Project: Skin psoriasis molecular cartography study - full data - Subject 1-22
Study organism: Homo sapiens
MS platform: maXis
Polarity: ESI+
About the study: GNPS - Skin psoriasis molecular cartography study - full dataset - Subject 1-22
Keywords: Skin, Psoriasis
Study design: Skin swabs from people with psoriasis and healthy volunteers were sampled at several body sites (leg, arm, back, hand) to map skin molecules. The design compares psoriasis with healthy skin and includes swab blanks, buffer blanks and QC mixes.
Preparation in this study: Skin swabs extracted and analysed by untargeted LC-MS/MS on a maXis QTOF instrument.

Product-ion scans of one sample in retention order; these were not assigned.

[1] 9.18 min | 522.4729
[85.097,0.19]
[99.114,0.18]
[127.150,0.23]
[141.168,0.35]
[206.924,0.19]
[223.094,0.18]
[233.175,0.23]
[239.084,0.19]
[255.268,0.24]
[276.153,0.17]
[296.908,0.17]
[352.899,0.17]
[369.346,0.19]
[458.925,0.22]
[484.815,0.19]
[505.443,1.00]
[506.443,0.25]
[522.467,0.41]

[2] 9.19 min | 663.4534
[118.087,0.20]
[176.978,0.16]
[293.339,0.18]
[327.078,0.53]
[328.084,0.25]
[383.143,0.31]
[384.134,0.29]
[439.192,0.26]
[447.321,0.19]
[495.264,1.00]
[496.264,0.17]
[551.325,0.40]
[552.332,0.36]
[607.396,0.32]
[608.397,0.19]
[609.400,0.15]
[661.467,0.19]
[663.461,0.72]

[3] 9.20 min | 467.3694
[133.100,0.08]
[163.109,0.07]
[184.209,0.06]
[189.123,0.07]
[195.141,0.08]
[225.147,0.09]
[257.190,0.06]
[261.268,0.07]
[326.885,0.06]
[354.813,0.09]
[393.314,0.07]
[397.845,0.07]
[421.355,0.07]
[422.723,0.06]
[429.365,0.11]
[440.748,0.10]
[465.162,0.08]
[467.371,1.00]

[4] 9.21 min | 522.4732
[83.081,0.30]
[101.071,0.36]
[171.137,1.00]
[172.145,0.28]
[177.113,0.32]
[178.903,0.36]
[190.901,0.30]
[224.944,0.48]
[240.275,0.27]
[255.263,0.32]
[259.904,0.32]
[270.310,0.35]
[278.851,0.30]
[283.173,0.32]
[317.214,0.29]
[382.336,0.30]
[506.303,0.34]
[520.450,0.61]

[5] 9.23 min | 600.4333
[98.965,0.36]
[112.961,0.38]
[115.112,0.62]
[117.092,0.43]
[173.153,0.63]
[174.170,0.41]
[214.155,0.58]
[215.152,0.43]
[231.202,0.54]
[235.169,0.45]
[317.203,0.39]
[345.248,0.38]
[370.359,0.38]
[395.372,0.97]
[413.381,1.00]
[414.383,0.69]
[504.801,0.49]
[598.466,0.40]

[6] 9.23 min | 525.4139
[142.952,0.21]
[177.113,0.20]
[185.889,0.20]
[192.901,0.21]
[221.159,0.17]
[258.058,0.31]
[265.971,0.25]
[329.666,0.27]
[344.771,0.19]
[410.760,0.22]
[432.255,0.19]
[446.712,0.19]
[453.269,0.28]
[479.354,0.25]
[522.602,0.27]
[523.439,0.19]
[523.601,0.31]
[525.414,1.00]

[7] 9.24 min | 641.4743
[123.119,0.04]
[148.121,0.04]
[201.163,0.08]
[211.093,0.05]
[212.098,0.04]
[230.953,0.04]
[275.215,0.04]
[335.256,0.04]
[368.315,0.05]
[385.231,0.05]
[407.367,0.04]
[414.391,0.04]
[493.332,0.06]
[588.525,0.04]
[624.561,0.12]
[625.556,0.04]
[639.500,0.04]
[641.476,1.00]

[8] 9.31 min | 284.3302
[90.981,0.11]
[148.978,0.08]
[216.920,0.24]
[222.996,0.10]
[239.201,0.14]
[243.134,0.08]
[244.932,0.07]
[249.898,0.08]
[256.888,0.10]
[261.902,0.08]
[262.892,0.08]
[267.165,0.03]
[279.906,0.18]
[282.826,0.08]
[284.330,1.00]

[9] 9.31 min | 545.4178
[123.119,0.23]
[150.984,0.29]
[153.083,0.26]
[165.050,0.22]
[165.117,0.27]
[171.138,0.24]
[190.902,0.23]
[208.897,0.30]
[258.925,0.32]
[261.145,0.89]
[289.173,0.47]
[343.765,0.24]
[387.372,0.22]
[432.739,0.22]
[499.012,0.23]
[542.397,0.23]
[543.431,0.32]
[545.417,1.00]

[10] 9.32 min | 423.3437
[108.986,0.16]
[183.121,0.15]
[184.888,0.16]
[191.094,0.16]
[195.124,0.21]
[242.843,0.12]
[243.857,0.16]
[300.902,0.13]
[304.818,0.19]
[312.326,0.13]
[340.929,0.10]
[383.766,0.14]
[395.233,0.15]
[397.236,0.13]
[405.355,0.13]
[407.869,0.19]
[421.323,0.20]
[423.342,1.00]

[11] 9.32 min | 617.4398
[91.055,0.16]
[147.077,0.17]
[201.155,0.18]
[227.115,0.22]
[249.109,0.16]
[264.239,0.16]
[277.165,0.20]
[293.197,0.19]
[307.263,0.18]
[333.168,0.30]
[334.176,0.19]
[365.000,0.17]
[411.353,0.17]
[422.389,0.22]
[573.440,0.17]
[574.446,0.17]
[615.460,0.23]
[617.442,1.00]

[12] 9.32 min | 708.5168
[85.064,0.17]
[133.082,0.21]
[166.094,0.15]
[168.983,0.15]
[171.138,1.00]
[172.142,0.26]
[199.172,0.15]
[261.220,0.21]
[292.292,0.18]
[299.153,0.16]
[304.841,0.17]
[310.155,0.17]
[339.253,0.15]
[374.784,0.15]
[451.236,0.16]
[607.401,0.19]
[706.490,0.17]
[708.517,0.59]

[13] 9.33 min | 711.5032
[111.099,0.40]
[133.089,0.39]
[171.140,0.69]
[172.140,1.00]
[173.141,0.42]
[175.095,0.58]
[177.111,0.38]
[200.169,0.60]
[227.136,0.38]
[237.127,0.43]
[317.211,0.40]
[339.968,0.37]
[443.797,0.43]
[576.500,0.59]
[668.577,0.42]
[708.519,0.37]
[709.522,0.56]
[711.504,0.95]

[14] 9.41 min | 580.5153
[99.114,0.51]
[113.134,0.65]
[117.091,1.00]
[164.920,0.43]
[175.132,0.35]
[176.146,0.33]
[184.885,0.34]
[197.224,0.46]
[214.225,0.37]
[223.135,0.35]
[255.268,0.73]
[280.264,0.68]
[334.284,0.34]
[562.514,0.62]
[563.493,0.63]
[563.610,0.33]
[565.492,0.63]
[580.513,0.98]

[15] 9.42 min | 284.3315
[80.944,0.17]
[80.960,0.17]
[194.863,0.15]
[216.922,0.26]
[217.907,0.14]
[226.950,0.15]
[229.894,0.13]
[233.904,0.12]
[238.881,0.09]
[240.950,0.07]
[243.881,0.18]
[243.919,0.11]
[250.929,0.13]
[261.895,0.22]
[261.979,0.05]
[279.898,0.11]
[281.903,0.14]
[284.332,1.00]

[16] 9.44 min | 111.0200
[110.071,1.00]
[110.112,0.18]
[111.053,0.28]
[111.089,0.24]

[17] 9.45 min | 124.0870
[123.091,0.24]
[123.965,0.09]
[124.036,0.07]
[124.088,1.00]

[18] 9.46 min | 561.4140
[94.073,0.14]
[117.095,0.14]
[127.150,0.16]
[132.984,0.13]
[222.868,0.15]
[226.950,0.13]
[277.214,0.14]
[278.251,0.12]
[395.249,0.19]
[399.152,0.17]
[411.748,0.19]
[449.245,0.15]
[473.770,0.16]
[493.313,0.15]
[524.445,0.14]
[541.902,0.15]
[559.409,0.27]
[561.412,1.00]

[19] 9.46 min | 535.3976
[137.133,0.13]
[141.093,0.13]
[158.963,0.13]
[178.904,0.15]
[180.879,0.14]
[181.942,0.13]
[189.008,0.14]
[190.899,0.14]
[216.917,0.12]
[268.297,0.12]
[277.224,0.24]
[323.076,0.13]
[354.818,0.14]
[367.206,0.14]
[404.256,0.14]
[452.525,0.14]
[533.411,0.16]
[535.398,1.00]

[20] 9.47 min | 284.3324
[80.951,0.17]
[123.117,0.17]
[139.112,0.16]
[210.878,0.07]
[216.142,0.18]
[216.920,0.31]
[216.987,0.16]
[234.898,0.17]
[238.878,0.21]
[251.907,0.15]
[253.908,0.05]
[261.893,0.25]
[268.148,0.08]
[279.912,0.34]
[284.332,1.00]

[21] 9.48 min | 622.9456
[117.091,0.22]
[127.110,0.19]
[135.119,0.19]
[144.074,0.15]
[171.138,1.00]
[199.165,0.23]
[202.921,0.17]
[218.189,0.15]
[339.231,0.17]
[386.305,0.20]
[398.387,0.17]
[552.364,0.16]
[611.971,0.16]
[619.450,0.16]
[620.437,0.37]
[620.770,0.17]
[620.962,0.30]
[622.947,0.76]

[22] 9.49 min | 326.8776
[90.977,0.58]
[116.968,0.40]
[118.970,0.48]
[158.966,1.00]
[184.893,0.37]
[208.911,0.36]
[225.037,0.41]
[230.923,0.44]
[233.896,0.41]
[261.889,0.40]
[279.902,0.30]
[284.282,0.27]
[304.673,0.29]
[304.895,0.34]
[311.164,0.29]
[314.198,0.45]
[325.106,0.37]
[325.199,0.34]

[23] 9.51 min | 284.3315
[80.948,0.13]
[192.882,0.09]
[216.929,0.11]
[230.875,0.08]
[231.888,0.09]
[233.902,0.07]
[234.240,0.05]
[244.932,0.02]
[247.127,0.09]
[260.902,0.09]
[261.233,0.08]
[263.894,0.07]
[266.906,0.11]
[279.907,0.13]
[280.911,0.08]
[281.898,0.06]
[284.333,1.00]

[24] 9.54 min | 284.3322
[80.948,0.31]
[137.005,0.03]
[183.135,0.36]
[202.921,0.19]
[203.873,0.28]
[215.893,0.28]
[216.926,0.27]
[217.884,0.29]
[226.103,0.34]
[227.990,0.30]
[233.912,0.21]
[234.898,0.25]
[234.934,0.19]
[256.207,0.25]
[261.896,0.30]
[265.135,0.27]
[279.909,0.25]
[284.330,1.00]

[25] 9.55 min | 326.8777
[90.975,0.39]
[135.976,0.19]
[158.963,1.00]
[159.969,0.19]
[178.883,0.34]
[184.888,0.24]
[190.906,0.22]
[198.127,0.27]
[200.141,0.19]
[209.153,0.28]
[215.888,0.23]
[232.864,0.19]
[235.904,0.24]
[261.896,0.34]
[279.907,0.19]
[279.975,0.19]
[300.840,0.23]
[303.912,0.26]

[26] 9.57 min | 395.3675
[90.975,0.36]
[105.069,0.51]
[145.103,0.42]
[147.117,0.94]
[158.967,1.00]
[159.123,0.52]
[168.037,0.75]
[199.930,0.34]
[203.062,0.41]
[214.165,0.46]
[226.953,0.75]
[228.880,0.49]
[255.221,0.33]
[285.249,0.46]
[289.289,0.38]
[302.830,0.34]
[372.202,0.36]
[393.355,0.41]

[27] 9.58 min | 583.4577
[80.947,0.15]
[82.943,0.15]
[145.891,0.17]
[164.925,0.20]
[171.102,0.15]
[177.119,0.15]
[226.950,0.16]
[244.000,0.15]
[249.232,0.15]
[268.262,0.14]
[331.217,0.15]
[427.179,0.17]
[580.528,0.17]
[581.412,0.19]
[581.466,0.14]
[581.532,0.23]
[581.900,0.27]
[583.457,1.00]

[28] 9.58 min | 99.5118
[99.064,1.00]

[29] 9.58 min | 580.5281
[80.949,0.36]
[133.087,0.42]
[151.117,0.44]
[171.138,1.00]
[177.121,0.40]
[189.022,0.41]
[277.181,0.40]
[280.261,0.46]
[287.149,0.39]
[309.299,0.43]
[326.301,0.38]
[342.301,0.73]
[375.211,0.44]
[399.975,0.40]
[490.664,0.36]
[499.466,0.36]
[537.413,0.39]
[578.487,0.44]

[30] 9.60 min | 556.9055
[117.095,0.19]
[119.085,0.14]
[171.138,1.00]
[181.956,0.14]
[208.911,0.15]
[226.956,0.16]
[253.189,0.15]
[342.774,0.17]
[411.361,0.64]
[412.364,0.30]
[430.963,0.14]
[434.296,0.17]
[467.430,0.16]
[521.513,0.14]
[530.971,0.16]
[554.430,0.29]
[554.960,0.15]
[556.910,0.42]
